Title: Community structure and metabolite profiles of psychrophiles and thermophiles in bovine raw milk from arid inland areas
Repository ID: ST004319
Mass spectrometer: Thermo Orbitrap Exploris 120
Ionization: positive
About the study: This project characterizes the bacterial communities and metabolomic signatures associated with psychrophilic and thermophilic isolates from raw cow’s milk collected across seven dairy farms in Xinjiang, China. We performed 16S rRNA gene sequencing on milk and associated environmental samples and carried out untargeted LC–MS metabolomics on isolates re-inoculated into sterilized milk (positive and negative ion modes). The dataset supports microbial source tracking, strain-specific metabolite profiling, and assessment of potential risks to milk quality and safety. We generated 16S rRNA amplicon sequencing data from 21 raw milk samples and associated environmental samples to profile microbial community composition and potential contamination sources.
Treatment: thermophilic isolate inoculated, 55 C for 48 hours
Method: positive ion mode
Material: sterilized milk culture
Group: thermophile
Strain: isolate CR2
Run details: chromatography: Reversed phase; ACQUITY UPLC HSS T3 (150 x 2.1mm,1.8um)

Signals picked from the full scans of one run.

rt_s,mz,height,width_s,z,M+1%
354,112.5198,8.5e4,14,-,-
354,395.1682,7.2e4,3,-,-
354,399.3274,6.7e4,3,-,-
355,667.4381,4.4e5,9,-,-
355,294.2148,9.2e4,3,-,-
355,315.1209,7.2e4,4,-,-
355,193.1589,6.8e4,8,-,-
355,370.3320,6.2e4,2,-,-
355,252.1234,2.6e5,3,-,-
355,352.2521,1.7e5,3,-,-
355,333.2043,1.6e5,6,1,28
355,599.4106,4.4e5,3,1,45
355,346.2230,1.4e5,4,-,-
355,688.4165,1.2e5,9,-,-
355,341.2327,9.6e4,4,-,-
356,253.1437,8.8e4,2,-,-
356,311.1840,6.4e4,3,-,-
356,341.3167,5.8e4,1,-,-
356,290.2096,3.4e5,2,1,17
356,268.2276,2.7e5,3,1,18
356,140.0683,1.8e5,18,-,-
356,251.1645,1.4e5,2,-,-
356,751.6201,4.5e5,3,1,54
356,668.4411,1.1e5,8,-,-
356,355.0705,7.0e4,8,-,-
356,263.2010,6.8e4,2,-,-
356,251.2009,6.8e4,10,-,-
356,509.2849,5.8e4,6,-,-
356,357.2044,7.6e4,3,-,-
356,360.2516,6.8e4,2,-,-
357,577.2012,1.5e5,3,1,30
357,572.2458,1.2e5,3,-,-
357,431.3246,6.6e4,5,-,-
357,328.3216,3.4e5,3,1,24
357,313.2379,1.2e5,4,-,-
357,688.2334,1.1e5,3,1,47
357,382.2099,6.6e4,2,-,-
357,317.2112,5.8e4,5,-,-
357,358.3322,3.5e5,3,1,23
357,288.2538,3.3e5,3,-,-
